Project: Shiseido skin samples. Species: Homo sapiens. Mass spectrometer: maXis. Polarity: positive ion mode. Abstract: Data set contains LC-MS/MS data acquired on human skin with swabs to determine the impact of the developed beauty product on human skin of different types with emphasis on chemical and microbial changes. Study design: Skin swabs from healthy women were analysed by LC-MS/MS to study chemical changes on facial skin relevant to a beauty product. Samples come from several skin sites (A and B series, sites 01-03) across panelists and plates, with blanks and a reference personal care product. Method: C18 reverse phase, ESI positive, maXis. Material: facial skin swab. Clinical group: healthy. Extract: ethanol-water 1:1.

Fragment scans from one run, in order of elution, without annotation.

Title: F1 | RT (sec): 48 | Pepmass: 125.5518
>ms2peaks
    117.0453  390
    115.0067  198
    114.0432  999
    107.9752  201
    106.9894  143
    105.0402  575
    97.0064  171
    91.9452  217
    89.9396  129

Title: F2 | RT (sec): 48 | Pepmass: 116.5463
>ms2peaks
    115.0113  164
    114.0445  999
    106.8625  59
    105.0388  826
    96.0329  193
    91.0239  97
    87.0280  108
    80.9412  77
    78.0240  110

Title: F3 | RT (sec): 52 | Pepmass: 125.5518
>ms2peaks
    117.0379  141
    115.0062  312
    114.0422  999
    108.0712  246
    105.1409  322
    84.9608  315

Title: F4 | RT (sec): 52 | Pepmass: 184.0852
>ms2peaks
    184.0863  692
    155.0640  69
    154.0767  190
    137.0462  45
    135.0497  228
    133.9755  114
    126.0437  999
    117.0393  272
    113.0353  222
    95.0254  66

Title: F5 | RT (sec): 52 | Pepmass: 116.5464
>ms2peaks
    115.0117  77
    114.0446  999
    105.0386  781
    99.0054  78
    96.0344  119

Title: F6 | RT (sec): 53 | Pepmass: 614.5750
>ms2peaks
    557.5433  172
    548.0285  553
    547.5270  905
    444.9613  177
    391.0927  185
    329.9865  234
    229.9190  270
    209.0675  234
    191.0620  169
    154.0751  999

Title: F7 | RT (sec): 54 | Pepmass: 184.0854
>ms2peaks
    184.0859  519
    157.0189  30
    154.0723  102
    137.0080  32
    135.0486  191
    128.0281  42
    126.0434  999
    117.0376  261
    104.0323  42
    100.9950  49

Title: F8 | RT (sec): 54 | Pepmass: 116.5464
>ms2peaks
    114.0432  692
    105.0386  999
    96.0327  291

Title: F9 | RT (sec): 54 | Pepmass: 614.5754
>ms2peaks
    556.5302  281
    548.0408  205
    547.5198  218
    481.1992  141
    307.1421  231
    191.0610  201
    156.0546  197
    155.0761  289
    154.0762  999
    125.0548  161

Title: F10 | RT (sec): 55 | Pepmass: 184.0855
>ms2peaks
    184.0853  999
    154.0738  83
    144.0317  20
    135.0498  268
    128.0393  20
    126.0440  810
    119.0318  32
    117.0979  22
    117.0388  288
    104.0327  27

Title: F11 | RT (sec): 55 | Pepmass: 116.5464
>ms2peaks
    115.0078  346
    114.0447  999
    105.0388  666
    96.9993  126
    87.0258  260

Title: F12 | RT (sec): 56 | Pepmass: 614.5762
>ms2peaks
    556.5189  256
    549.0331  155
    548.0315  170
    547.5260  999
    418.9208  143
    334.8664  192
    307.1430  174
    199.0667  134
    173.0471  296
    154.0733  640

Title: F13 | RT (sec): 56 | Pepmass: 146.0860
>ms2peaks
    136.0483  70
    135.0495  248
    129.0528  69
    126.0393  43
    117.0648  999
    117.0361  174
    110.1056  122
    106.0546  169
    99.0261  102
    95.0221  122

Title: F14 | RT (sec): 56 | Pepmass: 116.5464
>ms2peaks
    114.0442  702
    105.0380  999
    96.0731  25
    96.0323  89
    87.0264  123

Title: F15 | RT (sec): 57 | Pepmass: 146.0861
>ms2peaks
    146.0867  999
    136.0085  162
    135.0558  208
    119.0468  142
    117.0391  233
    114.0438  150
    105.0382  162
    102.0520  132
    90.9453  124
    85.9620  156

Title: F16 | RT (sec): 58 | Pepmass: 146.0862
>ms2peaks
    146.0858  999
    137.0833  72
    135.0496  72
    126.0709  147
    124.9722  84
    117.0658  71
    117.0393  89
    116.0548  86
    114.0438  79
    99.0914  60

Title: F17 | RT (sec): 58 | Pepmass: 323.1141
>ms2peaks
    323.1173  999
    321.1517  199
    321.1235  132
    263.1892  121
    225.0389  130
    207.0288  614
    205.0141  229
    154.0751  170
    148.9910  177
    130.9758  250

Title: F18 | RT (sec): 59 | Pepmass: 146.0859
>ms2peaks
    146.0868  999
    142.9798  51
    135.0494  74
    128.0181  58
    126.0701  59
    124.9989  40
    118.0642  188
    117.0660  227
    117.0418  51
    104.9995  59

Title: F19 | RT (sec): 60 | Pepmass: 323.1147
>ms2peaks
    323.1141  999
    321.1524  868
    305.1198  108
    207.0295  255
    205.0125  197
    190.0657  113
    167.0069  122
    148.9898  119
    146.9740  110
    117.0912  124

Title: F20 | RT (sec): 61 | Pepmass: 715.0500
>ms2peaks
    582.9493  138
    581.9581  326
    580.9573  999
    466.9605  193
    464.8725  250
    446.8691  348
    428.8500  460
    410.8454  204
    392.8279  190
    388.9777  140

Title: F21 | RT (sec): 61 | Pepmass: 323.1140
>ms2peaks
    323.1149  999
    321.1559  506
    295.1070  193
    277.0970  153
    256.1122  171
    207.0311  884
    205.0159  285
    189.0690  180
    164.9333  235
    117.0938  243

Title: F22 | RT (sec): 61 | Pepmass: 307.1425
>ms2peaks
    307.1412  999
    305.1564  672
    293.1272  160
    287.1024  129
    272.1493  113
    240.1315  138
    217.0905  142
    209.0688  260
    191.0554  122
    154.0724  344

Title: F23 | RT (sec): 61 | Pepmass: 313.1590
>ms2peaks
    298.1783  226
    293.1524  999
    258.8954  76
    236.1099  106
    235.1156  78
    197.0714  115
    179.0668  123
    157.0881  87
    149.0601  157
    139.0328  114

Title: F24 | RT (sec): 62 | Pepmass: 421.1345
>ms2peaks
    377.1445  89
    305.0521  279
    288.0476  109
    287.0424  999
    259.0471  317
    241.0354  616
    211.0668  170
    193.0559  142
    191.0582  187
    157.0831  107

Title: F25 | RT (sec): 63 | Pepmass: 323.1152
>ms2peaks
    323.1182  999
    321.1541  611
    288.9150  193
    281.1177  198
    281.0111  245
    207.0294  566
    190.0786  263
    171.0348  231
    154.0764  393
    148.9848  245

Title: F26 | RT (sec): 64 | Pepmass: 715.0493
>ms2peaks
    582.9576  204
    581.9525  185
    580.9594  999
    484.9761  114
    446.8638  463
    428.8516  412
    410.8424  173
    392.8337  314
    377.1379  117
    368.8838  119

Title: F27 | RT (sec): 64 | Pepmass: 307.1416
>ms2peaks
    307.1428  681
    305.2010  188
    305.1574  999
    288.1072  196
    261.0374  213
    240.9800  194
    219.0595  181
    209.0656  237
    191.0564  265
    154.0713  167

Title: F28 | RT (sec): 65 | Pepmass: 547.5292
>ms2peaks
    547.5266  999
    464.7852  350
    422.4694  445
    415.2650  513
    383.1504  343
    331.2417  622
    328.9672  373
    317.0345  339
    290.9060  411
    289.8757  434

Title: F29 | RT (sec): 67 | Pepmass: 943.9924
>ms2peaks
    943.9924  999
    903.0098  77
    863.7781  74
    780.2491  119
    749.6484  93
    721.5039  161
    713.1743  95
    680.7340  99
    585.9130  93
    380.9685  122

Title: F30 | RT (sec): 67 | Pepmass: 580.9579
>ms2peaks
    580.9543  838
    485.9753  312
    484.9677  441
    483.5111  352
    448.8614  387
    446.8619  793
    429.8531  528
    428.8503  302
    410.8450  481
    392.8282  999

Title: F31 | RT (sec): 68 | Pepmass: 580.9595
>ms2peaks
    580.9536  999
    502.9907  240
    482.8899  238
    464.8666  291
    446.8676  522
    428.8720  317
    428.8518  314
    412.8553  294
    410.8427  258
    350.8733  293

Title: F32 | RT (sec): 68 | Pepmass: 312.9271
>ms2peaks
    312.9273  999
    296.9157  335
    294.9189  859
    293.1509  191
    293.1186  142
    277.9218  169
    276.9123  741
    205.0962  218
    193.0255  132
    154.0723  221

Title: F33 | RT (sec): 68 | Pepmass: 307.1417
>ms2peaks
    305.1545  999
    299.9001  581
    285.1170  258
    279.0763  266
    278.9218  266
    237.0673  348
    209.0684  339
    190.0348  239
    154.0747  516
    133.0166  252

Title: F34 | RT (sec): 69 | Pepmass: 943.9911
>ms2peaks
    943.9966  999
    941.1557  45
    831.6637  59
    777.6891  47
    696.7512  58
    688.3215  50
    652.9207  76
    593.5980  125
    438.9601  65
    404.1979  31

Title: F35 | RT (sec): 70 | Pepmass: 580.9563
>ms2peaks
    580.9555  736
    563.9606  452
    484.9774  419
    466.9646  436
    464.8720  398
    446.8600  665
    428.8496  999
    410.8489  386
    392.8249  393
    374.8297  542

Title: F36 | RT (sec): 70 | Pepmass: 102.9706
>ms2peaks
    102.9687  290
    97.0338  173
    88.0341  152
    84.9604  999

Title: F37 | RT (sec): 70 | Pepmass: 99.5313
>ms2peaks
    97.0263  167
    88.0242  999
    79.0181  289

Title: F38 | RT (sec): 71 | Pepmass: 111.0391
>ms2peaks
    99.5308  999
    98.5117  101
    97.0284  467
    91.0300  266
    90.5274  111
    88.0216  294
    83.2033  34

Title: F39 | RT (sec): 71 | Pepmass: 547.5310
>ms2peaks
    547.5309  999
    473.4402  489
    463.8118  378
    458.0412  446
    452.8827  438
    432.8574  417
    388.8927  366
    366.2882  361
    281.0981  442
    263.0502  366

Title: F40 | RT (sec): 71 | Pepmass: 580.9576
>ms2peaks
    580.9556  999
    464.8747  540
    447.8577  487
    446.8554  788
    412.8372  481
    410.8483  577
    392.8297  709
    368.8884  487
    350.8880  681
    314.8542  723

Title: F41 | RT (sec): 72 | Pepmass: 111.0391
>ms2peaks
    108.5352  57
    108.5174  171
    107.6113  68
    100.0307  167
    99.5334  999
    97.5714  54
    97.3407  56
    90.5257  609
    89.5676  125
    88.0226  319

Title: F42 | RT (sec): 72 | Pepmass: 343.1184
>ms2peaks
    333.9442  226
    330.0698  200
    307.1418  999
    307.0804  200
    261.9060  224
    227.0374  767
    191.0893  198
    173.0458  252
    171.0417  194
    157.0820  198

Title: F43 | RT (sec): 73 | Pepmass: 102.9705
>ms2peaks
    102.9735  303
    97.0280  310
    88.0239  898
    84.9601  999
    79.0171  380

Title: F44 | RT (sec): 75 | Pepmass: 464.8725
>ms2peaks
    464.8687  629
    446.8673  999
    388.8900  282
    368.8904  417
    324.9378  270
    314.8533  705
    307.1300  370
    289.1126  279
    233.9727  317
    205.9138  291

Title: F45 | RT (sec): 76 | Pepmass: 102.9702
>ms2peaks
    102.9712  446
    97.0289  286
    88.0198  166
    86.0430  47
    84.9591  999

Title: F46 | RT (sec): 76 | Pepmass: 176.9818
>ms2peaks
    176.9801  999
    167.0216  207
    158.0039  197
    156.0556  243
    155.9836  243
    131.9778  214
    127.0057  248
    116.9845  401
    113.0365  211
    97.9880  197

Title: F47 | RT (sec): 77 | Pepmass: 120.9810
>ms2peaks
    120.9814  527
    102.9720  696
    100.0382  29
    97.0288  93
    84.9931  226
    84.9608  999
    79.0204  173

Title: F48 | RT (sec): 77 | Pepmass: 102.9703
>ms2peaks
    102.9692  761
    97.0273  390
    91.0250  168
    88.0220  519
    84.9604  999
    83.0182  185
    80.1061  49

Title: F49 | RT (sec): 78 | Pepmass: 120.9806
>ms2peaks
    120.9811  997
    102.9704  774
    84.9613  999

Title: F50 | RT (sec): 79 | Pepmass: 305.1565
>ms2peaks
    305.1579  999
    303.1409  126
    294.9485  70
    265.9592  73
    260.9155  83
    243.0107  69
    211.0644  111
    209.0677  119
    193.0609  99
    191.0555  75

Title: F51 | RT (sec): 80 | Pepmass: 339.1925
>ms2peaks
    329.8874  142
    310.9604  139
    297.9023  156
    266.0234  130
    253.0462  201
    251.0948  141
    205.0965  870
    189.0688  154
    188.0716  999
    177.0674  129

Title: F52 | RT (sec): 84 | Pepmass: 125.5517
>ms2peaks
    115.0064  262
    114.0467  406
    107.9717  327
    105.0380  999
    102.9822  302
    99.0014  262
    97.0106  302
    96.0361  535
    88.9501  625
    84.9605  327

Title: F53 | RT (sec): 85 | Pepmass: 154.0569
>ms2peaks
    154.0572  999
    151.0273  37
    141.0514  74
    136.1034  18
    134.0591  50
    132.0429  206
    125.0558  19
    119.0368  34
    114.0451  24
    98.0266  19

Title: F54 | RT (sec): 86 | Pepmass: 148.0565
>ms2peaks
    148.0581  543
    139.0489  999
    126.0444  249
    117.0382  181
    115.0464  101
    115.0085  194
    114.0457  97
    105.0396  357
    99.9571  115
    96.0318  118

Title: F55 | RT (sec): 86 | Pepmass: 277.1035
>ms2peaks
    277.1046  999
    267.9048  48
    266.9561  68
    257.9773  41
    252.9650  54
    248.9370  57
    237.0658  91
    234.9512  79
    230.9342  70
    212.9180  66

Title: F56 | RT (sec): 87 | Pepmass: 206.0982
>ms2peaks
    189.0437  105
    188.9778  138
    188.1136  100
    188.0744  377
    172.0042  102
    148.0594  999
    140.0522  192
    139.0540  967
    126.0431  250
    117.0383  136

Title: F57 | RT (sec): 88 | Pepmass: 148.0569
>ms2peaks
    148.0566  634
    145.0208  81
    139.0514  999
    130.0079  119
    126.0433  387
    117.0509  122
    117.0353  205
    114.0441  111
    113.0343  102
    108.0829  76

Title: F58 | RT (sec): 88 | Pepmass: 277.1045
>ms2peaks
    277.1060  999
    275.1095  45
    266.9492  57
    252.9619  122
    248.9408  57
    237.0648  51
    234.9527  156
    216.9436  55
    207.0554  44
    189.0547  40

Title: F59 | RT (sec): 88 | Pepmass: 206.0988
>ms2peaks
    195.0295  134
    188.0728  150
    187.9675  76
    170.9629  149
    166.9848  98
    148.0591  348
    146.0571  89
    140.0383  94
    139.0512  999
    126.0507  100

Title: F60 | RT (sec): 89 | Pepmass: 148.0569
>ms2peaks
    148.0557  439
    142.9805  91
    139.0526  999
    126.0498  104
    117.0444  86
    115.0216  71
    105.0391  105
    96.0308  66
    95.0257  69
    88.9806  76
